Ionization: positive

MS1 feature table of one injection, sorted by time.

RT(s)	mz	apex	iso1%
1080	257.891	3.3e1	-
1080	254.855	9.9e1	-
1080	275.888	9.2e1	-
1081	139.965	1.4e2	-
1081	259.888	8.5e1	-
1081	300.894	6.1e1	-
1081	155.989	5.9e1	-
1081	259.882	1.0e2	-
1081	361.784	3.9e1	-
1081	481.711	3.5e1	-
1081	146.975	3.3e1	-
1082	142.962	1.3e2	-
1082	114.966	1.2e2	-
1082	318.792	5.5e1	-
1082	112.957	4.6e1	-
1082	276.895	6.2e1	-
1082	285.886	5.3e1	-
1082	241.884	3.5e1	-
1082	143.039	3.1e1	-
1083	363.783	1.4e2	-
1083	256.851	5.1e1	-
1084	480.721	5.6e1	-
1084	276.890	5.5e1	-
1084	112.960	4.8e1	-
1084	111.970	1.6e2	-
1086	184.985	4.0e1	-
1086	244.867	3.9e1	-
1087	263.865	5.7e1	-
1088	111.972	1.2e2	-
1088	169.977	3.6e1	-
1089	305.891	3.1e1	-
1089	259.887	4.8e1	-
1090	112.957	3.9e1	-
1090	107.959	3.2e1	-
1093	111.968	7.7e1	-
1094	303.880	3.3e1	-
1099	145.932	5.4e1	-
1100	111.021	3.2e1	-
1104	130.010	3.0e1	-
1107	145.927	4.2e1	-
